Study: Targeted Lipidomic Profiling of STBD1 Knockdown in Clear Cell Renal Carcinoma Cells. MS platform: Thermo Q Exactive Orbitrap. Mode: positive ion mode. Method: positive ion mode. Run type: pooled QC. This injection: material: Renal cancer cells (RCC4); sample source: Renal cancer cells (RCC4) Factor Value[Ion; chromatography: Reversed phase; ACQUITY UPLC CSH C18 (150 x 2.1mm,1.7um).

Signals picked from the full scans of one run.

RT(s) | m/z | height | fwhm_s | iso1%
968 | 563.504 | 6.5e4 | 23 | -
968 | 941.757 | 5.3e4 | 13 | -
968 | 658.510 | 5.2e4 | 50 | -
968 | 392.287 | 5.1e4 | 21 | -
968 | 571.461 | 5.0e4 | 11 | -
968 | 226.180 | 4.6e4 | 40 | -
969 | 860.770 | 6.8e5 | 10 | 61
969 | 1466.420 | 4.5e5 | 5 | 144
969 | 865.726 | 3.0e5 | 8 | 76
969 | 902.814 | 9.4e4 | 13 | -
969 | 540.447 | 7.8e4 | 106 | -
969 | 228.232 | 4.0e4 | 35 | -
971 | 424.363 | 9.2e4 | 57 | -
971 | 980.776 | 9.0e4 | 13 | -
971 | 263.236 | 4.8e4 | 28 | -
971 | 314.277 | 4.1e4 | 11 | -
971 | 227.128 | 3.9e4 | 134 | -
972 | 955.773 | 8.8e5 | 9 | 71
972 | 886.786 | 3.7e5 | 11 | 75
972 | 945.730 | 2.7e5 | 6 | -
972 | 966.848 | 2.6e5 | 6 | 56
972 | 1008.895 | 1.6e5 | 6 | -
972 | 981.787 | 1.5e5 | 17 | -
972 | 971.746 | 1.4e5 | 5 | -
972 | 994.878 | 1.3e5 | 6 | -
972 | 384.347 | 1.1e5 | 60 | -
972 | 979.848 | 1.0e5 | 10 | -
972 | 920.718 | 9.9e4 | 11 | -
972 | 384.334 | 7.6e4 | 6 | -
972 | 591.534 | 7.5e4 | 11 | -
972 | 993.865 | 6.6e4 | 13 | -
972 | 341.232 | 4.9e4 | 13 | -
974 | 327.253 | 1.8e5 | 354 | -
974 | 496.421 | 1.1e5 | 292 | -
976 | 812.769 | 4.7e5 | 6 | -
976 | 870.832 | 4.3e5 | 9 | -
976 | 251.200 | 3.0e5 | 122 | -
976 | 297.242 | 2.6e5 | 359 | -
977 | 892.712 | 5.5e5 | 6 | -
977 | 892.832 | 5.0e5 | 6 | -
977 | 976.833 | 5.0e5 | 12 | -
977 | 299.258 | 3.9e5 | 6 | -
977 | 1002.848 | 2.5e5 | 16 | -
977 | 396.409 | 2.1e5 | 12 | -
977 | 290.269 | 1.8e5 | 12 | -
977 | 614.483 | 1.5e5 | 14 | -
978 | 575.504 | 7.4e5 | 8 | 30
978 | 906.849 | 7.3e5 | 6 | -
978 | 932.864 | 5.8e5 | 6 | 59
978 | 1666.495 | 5.2e5 | 6 | -
978 | 977.836 | 5.0e5 | 11 | -
978 | 880.832 | 2.9e5 | 9 | -
978 | 866.815 | 2.8e5 | 11 | -
978 | 482.405 | 2.4e5 | 73 | -
978 | 843.685 | 2.3e5 | 7 | -
978 | 750.559 | 2.2e5 | 51 | -
978 | 255.231 | 1.3e5 | 20 | -
978 | 394.352 | 1.3e5 | 11 | -
978 | 235.205 | 9.9e4 | 27 | -
980 | 869.700 | 4.1e5 | 8 | -
980 | 917.836 | 3.9e5 | 5 | 78
980 | 895.716 | 3.7e5 | 6 | 53
980 | 958.879 | 3.3e5 | 6 | 74
980 | 912.801 | 3.1e5 | 16 | 71
980 | 944.864 | 2.9e5 | 6 | -
980 | 930.845 | 2.8e5 | 5 | -
980 | 606.554 | 2.1e5 | 14 | -
980 | 1451.068 | 2.1e5 | 6 | -
980 | 1435.045 | 2.0e5 | 6 | -
980 | 1456.022 | 1.6e5 | 6 | -
980 | 1460.056 | 1.2e5 | 6 | -
981 | 817.885 | 4.4e5 | 6 | -
981 | 938.816 | 4.0e5 | 11 | 66
981 | 1028.865 | 2.7e5 | 6 | -
981 | 661.075 | 2.6e5 | 12 | 120
981 | 984.895 | 1.7e5 | 6 | 88
981 | 921.729 | 1.7e5 | 12 | -
981 | 943.852 | 1.5e5 | 6 | -
981 | 943.773 | 1.5e5 | 5 | -
981 | 970.878 | 1.4e5 | 13 | -
981 | 1477.087 | 1.3e5 | 5 | -
981 | 500.277 | 1.0e5 | 8 | -
981 | 1350.373 | 7.0e4 | 11 | -
985 | 955.773 | 3.5e5 | 7 | 69
985 | 281.247 | 6.2e4 | 13 | -
985 | 265.216 | 5.8e4 | 10 | -
985 | 279.159 | 5.5e4 | 8 | -
985 | 527.435 | 4.6e4 | 10 | -
985 | 1277.356 | 4.4e4 | 10 | -
986 | 815.710 | 8.3e5 | 8 | 60
986 | 697.590 | 4.8e5 | 5 | 51
986 | 780.744 | 4.2e5 | 6 | -
986 | 563.503 | 3.7e5 | 8 | 34
986 | 537.488 | 3.0e5 | 6 | -
986 | 785.700 | 2.7e5 | 6 | 67
986 | 526.293 | 2.3e5 | 8 | 29
986 | 589.519 | 1.9e5 | 6 | -
986 | 1003.851 | 1.8e5 | 16 | -
986 | 294.952 | 1.6e5 | 13 | -
986 | 806.760 | 1.5e5 | 16 | 53
986 | 857.700 | 1.3e5 | 6 | 73
986 | 591.535 | 1.3e5 | 8 | -
986 | 535.509 | 1.2e5 | 6 | -
986 | 521.040 | 8.0e4 | 10 | -
986 | 600.469 | 7.6e4 | 12 | -
986 | 283.175 | 5.1e4 | 10 | -
986 | 471.452 | 4.8e4 | 10 | -
986 | 658.510 | 4.6e4 | 10 | -
986 | 284.294 | 4.2e4 | 10 | -
986 | 228.232 | 4.0e4 | 10 | -
988 | 1600.442 | 7.4e5 | 5 | 130
988 | 1615.457 | 3.6e5 | 7 | -
988 | 1617.458 | 2.8e5 | 5 | -
988 | 883.716 | 1.7e5 | 8 | -
988 | 811.716 | 9.7e4 | 6 | -
988 | 1008.894 | 9.5e4 | 10 | 52
988 | 1020.896 | 9.2e4 | 6 | 57
988 | 760.584 | 7.0e4 | 12 | -
988 | 758.222 | 6.0e4 | 10 | -
988 | 565.519 | 5.9e4 | 8 | -
988 | 341.232 | 5.5e4 | 10 | -
988 | 241.179 | 5.4e4 | 10 | -
988 | 293.211 | 4.5e4 | 12 | -
988 | 227.127 | 4.5e4 | 8 | -
988 | 1034.910 | 4.0e4 | 8 | -
988 | 832.240 | 3.7e4 | 8 | -
990 | 983.804 | 7.9e5 | 7 | 74
990 | 1036.926 | 1.9e5 | 7 | -
990 | 973.761 | 1.8e5 | 8 | -
990 | 1613.457 | 1.6e5 | 7 | -
990 | 994.879 | 1.4e5 | 8 | 83
990 | 1022.910 | 1.2e5 | 7 | -
990 | 956.844 | 1.0e5 | 7 | -
990 | 1007.877 | 6.1e4 | 8 | -
990 | 694.539 | 5.3e4 | 13 | -
990 | 276.196 | 4.4e4 | 10 | -
990 | 285.206 | 4.0e4 | 10 | -
991 | 914.817 | 6.8e5 | 10 | 60
991 | 453.229 | 5.0e5 | 181 | 17
991 | 919.773 | 2.3e5 | 7 | -
991 | 1010.910 | 1.6e5 | 7 | 70
991 | 832.775 | 1.5e5 | 13 | -
991 | 338.092 | 1.1e5 | 13 | -
991 | 947.746 | 1.0e5 | 10 | 72
991 | 1009.819 | 9.0e4 | 7 | -
991 | 270.214 | 7.6e4 | 12 | -
991 | 997.897 | 6.9e4 | 10 | -
991 | 554.587 | 6.1e4 | 12 | -
991 | 488.301 | 4.2e4 | 10 | -
993 | 909.815 | 4.5e5 | 5 | -
993 | 940.832 | 4.4e5 | 11 | 86
993 | 1004.864 | 3.3e5 | 11 | 76
993 | 887.746 | 2.6e5 | 11 | -
993 | 528.309 | 1.4e5 | 10 | -
993 | 986.855 | 1.2e5 | 8 | -
995 | 502.293 | 5.0e5 | 6 | -
995 | 949.745 | 3.4e5 | 6 | -
995 | 939.716 | 3.3e5 | 6 | 72
995 | 383.330 | 3.2e5 | 32 | -
995 | 958.879 | 2.6e5 | 11 | -
995 | 424.362 | 1.5e5 | 9 | -
995 | 425.197 | 1.3e5 | 88 | -
995 | 452.395 | 1.3e5 | 149 | -
995 | 718.738 | 8.8e4 | 14 | -
996 | 1675.460 | 8.6e5 | 5 | 90
996 | 893.836 | 8.0e5 | 6 | 72
996 | 908.863 | 7.9e5 | 8 | 62
996 | 932.864 | 7.8e5 | 6 | -
996 | 906.845 | 7.1e5 | 8 | 70
996 | 897.731 | 7.0e5 | 6 | 81
996 | 1662.476 | 6.5e5 | 6 | -
996 | 871.715 | 6.2e5 | 6 | 47
996 | 549.488 | 6.0e5 | 8 | 56
996 | 1740.526 | 6.0e5 | 6 | 135
996 | 966.848 | 4.9e5 | 6 | 75
996 | 944.865 | 4.7e5 | 9 | -
996 | 987.914 | 4.6e5 | 8 | -
996 | 986.910 | 4.5e5 | 9 | -
996 | 575.503 | 3.3e5 | 8 | 43
996 | 849.826 | 3.1e5 | 6 | -
996 | 972.895 | 2.8e5 | 9 | 80
996 | 1766.539 | 2.6e5 | 6 | -
996 | 212.693 | 2.3e5 | 6 | -
996 | 913.700 | 2.2e5 | 6 | -
996 | 904.026 | 2.2e5 | 6 | -
996 | 905.076 | 1.9e5 | 6 | -
996 | 339.289 | 1.9e5 | 9 | -
996 | 391.284 | 1.9e5 | 254 | -
996 | 1030.880 | 1.8e5 | 11 | -
996 | 416.215 | 1.6e5 | 87 | -
996 | 256.263 | 1.4e5 | 246 | -
996 | 1462.069 | 1.2e5 | 8 | -
996 | 751.562 | 1.1e5 | 45 | -
996 | 314.277 | 1.1e5 | 9 | -
996 | 286.237 | 1.0e5 | 14 | -
996 | 318.299 | 9.4e4 | 11 | -
996 | 241.216 | 8.9e4 | 19 | -
998 | 579.535 | 8.8e5 | 9 | 36
998 | 923.743 | 2.3e5 | 9 | 62
998 | 992.862 | 2.0e5 | 8 | 40
998 | 438.379 | 1.7e5 | 297 | -
998 | 226.951 | 1.7e5 | 27 | -
998 | 253.216 | 1.4e5 | 21 | -
998 | 570.458 | 1.4e5 | 304 | -
998 | 629.551 | 1.2e5 | 9 | -
998 | 516.332 | 1.2e5 | 37 | -
998 | 665.460 | 7.9e4 | 26 | -
998 | 277.216 | 7.4e4 | 26 | -
998 | 234.221 | 6.5e4 | 19 | -
998 | 283.263 | 5.8e4 | 243 | -
998 | 313.237 | 5.5e4 | 22 | -
999 | 915.777 | 4.3e5 | 9 | 57
999 | 889.762 | 3.1e5 | 11 | -
1001 | 858.791 | 2.0e5 | 13 | -
1001 | 998.910 | 8.8e4 | 6 | -
1002 | 279.159 | 6.5e4 | 10 | -
1002 | 504.309 | 6.2e4 | 8 | -
1002 | 584.473 | 5.7e4 | 10 | -
1002 | 241.179 | 5.1e4 | 10 | -
1002 | 352.897 | 4.4e4 | 6 | -
1004 | 1006.880 | 8.6e5 | 8 | 90
1004 | 985.820 | 8.3e5 | 6 | 63
1004 | 921.788 | 6.3e5 | 6 | 60
1004 | 839.746 | 6.3e5 | 8 | 71
1004 | 591.535 | 4.4e5 | 6 | 44
1004 | 565.519 | 3.8e5 | 8 | 48
1004 | 885.732 | 2.1e5 | 6 | -
1004 | 1011.836 | 2.1e5 | 6 | 61
1004 | 791.749 | 2.1e5 | 6 | -
1004 | 526.293 | 1.7e5 | 6 | -
1004 | 563.506 | 1.6e5 | 8 | -
1004 | 1064.958 | 1.1e5 | 6 | -
1004 | 288.922 | 8.2e4 | 42 | -
1004 | 1039.946 | 7.8e4 | 6 | -
1004 | 269.247 | 6.8e4 | 8 | -
1004 | 760.584 | 6.1e4 | 10 | -
1004 | 1001.929 | 6.1e4 | 16 | -
1006 | 520.538 | 6.1e5 | 9 | 62
1006 | 561.525 | 5.3e5 | 6 | 37
1006 | 865.764 | 3.9e5 | 11 | 57
1006 | 502.317 | 1.9e5 | 224 | -
1006 | 817.765 | 1.7e5 | 6 | -
1006 | 924.839 | 1.2e5 | 5 | -
1006 | 557.575 | 1.0e5 | 9 | 66
1006 | 1040.069 | 9.2e4 | 16 | 86
1006 | 680.481 | 6.3e4 | 10 | -
1006 | 252.204 | 4.2e4 | 6 | -
1006 | 302.305 | 4.2e4 | 8 | -
1007 | 942.848 | 4.2e5 | 12 | 78
1007 | 294.952 | 3.8e5 | 6 | -
1007 | 929.985 | 3.5e5 | 8 | 73
1007 | 217.195 | 1.8e5 | 6 | -
1007 | 339.345 | 1.8e5 | 284 | -
1007 | 1032.895 | 1.5e5 | 6 | 72
1007 | 272.969 | 1.2e5 | 12 | -
1007 | 523.601 | 7.2e4 | 79 | -
1007 | 311.222 | 7.0e4 | 84 | -
1007 | 255.195 | 6.8e4 | 21 | -
1007 | 298.246 | 6.3e4 | 53 | -
1007 | 283.190 | 4.8e4 | 8 | -
1007 | 226.180 | 3.8e4 | 10 | -
1009 | 663.454 | 4.6e5 | 283 | 49
1009 | 886.822 | 4.2e5 | 14 | 59
1009 | 937.845 | 3.9e5 | 5 | -
1009 | 752.560 | 2.3e5 | 9 | -
1009 | 968.860 | 2.1e5 | 25 | 71
1009 | 274.274 | 2.0e5 | 105 | -
1009 | 250.987 | 1.6e5 | 11 | -
1009 | 941.792 | 1.5e5 | 5 | -
1009 | 300.144 | 1.4e5 | 11 | -
1009 | 239.149 | 9.7e4 | 19 | -
1009 | 445.120 | 9.6e4 | 14 | -
1009 | 528.309 | 9.4e4 | 6 | -
1009 | 283.227 | 8.0e4 | 64 | -
1009 | 613.556 | 7.6e4 | 11 | -
1009 | 995.883 | 7.4e4 | 8 | -
1009 | 283.175 | 6.8e4 | 38 | -
1009 | 408.368 | 6.3e4 | 40 | -
1009 | 377.326 | 5.1e4 | 89 | -
1009 | 358.367 | 4.2e4 | 14 | -
1010 | 631.566 | 6.0e5 | 11 | 50
1010 | 480.308 | 3.5e5 | 8 | -
1010 | 502.293 | 2.8e5 | 8 | -
1010 | 848.806 | 2.6e5 | 8 | 64
1010 | 702.542 | 2.2e5 | 8 | -
1010 | 1000.926 | 1.7e5 | 11 | -
1010 | 282.279 | 1.3e5 | 113 | -
1010 | 281.247 | 9.4e4 | 21 | -
1010 | 237.185 | 9.2e4 | 21 | -
1010 | 355.284 | 8.4e4 | 11 | -
1010 | 694.538 | 8.2e4 | 24 | -
1010 | 314.269 | 8.1e4 | 63 | -
1010 | 299.258 | 7.1e4 | 237 | -
1010 | 759.223 | 6.6e4 | 37 | -
1010 | 293.211 | 6.1e4 | 161 | -
1010 | 391.341 | 5.8e4 | 14 | -
1010 | 265.179 | 5.6e4 | 16 | -
1010 | 209.153 | 4.5e4 | 43 | -
1012 | 988.927 | 8.8e5 | 6 | 64
1012 | 974.911 | 7.7e5 | 6 | 40
1012 | 934.880 | 7.3e5 | 6 | -
1012 | 1719.546 | 6.5e5 | 5 | -
1012 | 899.746 | 6.4e5 | 6 | 46
1012 | 946.877 | 6.2e5 | 11 | 74
1012 | 822.791 | 4.4e5 | 6 | 73
1012 | 925.763 | 3.9e5 | 6 | 41
1012 | 968.001 | 3.5e5 | 6 | -
1012 | 313.274 | 2.9e5 | 75 | -
1012 | 549.524 | 2.9e5 | 5 | -
1012 | 941.730 | 2.4e5 | 6 | -
1012 | 341.305 | 2.2e5 | 53 | -
1012 | 339.289 | 2.0e5 | 8 | -
1012 | 271.226 | 1.9e5 | 8 | -
1012 | 384.347 | 1.3e5 | 241 | -
1012 | 556.442 | 1.2e5 | 45 | -
1012 | 270.214 | 8.5e4 | 68 | -
1012 | 223.169 | 8.2e4 | 32 | -
1012 | 265.216 | 7.4e4 | 40 | -
1013 | 939.857 | 8.5e5 | 8 | -
1013 | 873.731 | 2.9e5 | 6 | -
1013 | 896.855 | 1.9e5 | 5 | -
1013 | 964.870 | 1.7e5 | 13 | 62
1013 | 384.334 | 1.5e5 | 11 | -
1013 | 540.448 | 9.5e4 | 249 | -
1013 | 428.385 | 7.6e4 | 14 | -
1013 | 684.203 | 6.4e4 | 64 | -
1013 | 527.435 | 6.1e4 | 221 | -
1013 | 437.193 | 5.8e4 | 24 | -
1015 | 961.820 | 3.4e5 | 8 | 64
1015 | 917.793 | 2.4e5 | 9 | 79
1015 | 943.809 | 1.9e5 | 9 | 62
1015 | 996.888 | 1.2e5 | 22 | 78
1016 | 987.835 | 2.5e5 | 8 | 84
1016 | 522.356 | 4.9e4 | 8 | -
1016 | 900.839 | 4.4e4 | 6 | -
1018 | 923.804 | 8.3e5 | 6 | 66
1018 | 845.796 | 6.5e5 | 5 | 64
1018 | 1034.911 | 3.2e5 | 8 | 74
1018 | 949.820 | 2.0e5 | 8 | -
1018 | 1013.851 | 1.7e5 | 8 | 73
1018 | 619.566 | 1.4e5 | 6 | -
1018 | 584.474 | 6.7e4 | 218 | -
1018 | 420.885 | 4.3e4 | 57 | -
1018 | 413.266 | 3.9e4 | 19 | -
1018 | 760.221 | 3.7e4 | 58 | -
1020 | 591.571 | 8.5e5 | 7 | 44
1020 | 888.838 | 7.2e5 | 8 | 67
1020 | 871.772 | 6.9e5 | 8 | 62
1020 | 920.901 | 3.9e5 | 5 | -
1020 | 878.854 | 3.4e5 | 5 | -
1020 | 970.879 | 3.1e5 | 7 | 60
1020 | 593.550 | 2.2e5 | 6 | -
1020 | 893.794 | 2.1e5 | 8 | 72
1020 | 523.473 | 2.0e5 | 11 | -
1020 | 946.917 | 1.5e5 | 7 | -
1020 | 549.488 | 1.4e5 | 8 | 40
1020 | 926.854 | 1.3e5 | 8 | -
1020 | 614.484 | 1.0e5 | 219 | -
1020 | 1060.927 | 9.0e4 | 13 | 99
1020 | 718.738 | 8.4e4 | 49 | -
1020 | 566.523 | 5.8e4 | 11 | -
1020 | 497.424 | 5.6e4 | 34 | -
1020 | 571.462 | 5.5e4 | 219 | -
1020 | 226.180 | 5.2e4 | 162 | -
1020 | 245.138 | 4.3e4 | 39 | -
1021 | 615.572 | 7.6e4 | 8 | -
1021 | 277.216 | 4.7e4 | 224 | -
1021 | 536.577 | 4.5e4 | 72 | -
1021 | 318.300 | 4.3e4 | 75 | -
1023 | 914.854 | 2.7e5 | 10 | 69
1023 | 267.195 | 8.9e4 | 149 | -
1023 | 871.810 | 5.3e4 | 6 | -
1023 | 1022.908 | 5.0e4 | 11 | -
1025 | 963.835 | 8.3e5 | 8 | 57
1025 | 1016.958 | 5.2e5 | 5 | 56
1025 | 974.908 | 3.3e5 | 11 | 76
1025 | 1002.941 | 2.8e5 | 7 | 64
1025 | 953.791 | 2.1e5 | 5 | -
1025 | 659.597 | 2.1e5 | 5 | -
1025 | 480.309 | 1.9e5 | 8 | -
1025 | 1042.974 | 1.5e5 | 5 | 74
1025 | 1028.957 | 7.3e4 | 13 | -
1025 | 658.511 | 6.8e4 | 214 | -
1025 | 440.217 | 5.7e4 | 65 | -
1025 | 488.395 | 5.4e4 | 31 | -
1025 | 920.813 | 5.0e4 | 8 | -
1026 | 922.876 | 8.7e5 | 11 | 48
1026 | 577.555 | 8.1e5 | 6 | 38
1026 | 950.910 | 7.9e5 | 6 | 65
1026 | 948.892 | 7.2e5 | 10 | 62
1026 | 976.926 | 7.1e5 | 6 | 55
1026 | 633.582 | 6.9e5 | 6 | 43
1026 | 338.342 | 6.8e5 | 286 | -
1026 | 551.540 | 6.4e5 | 6 | 47
1026 | 966.885 | 4.6e5 | 6 | 90
1026 | 936.893 | 4.3e5 | 8 | 66
1026 | 824.806 | 4.2e5 | 6 | 65
1026 | 876.839 | 4.1e5 | 6 | 55
1026 | 855.778 | 3.9e5 | 6 | 56
1026 | 962.910 | 3.8e5 | 6 | 53
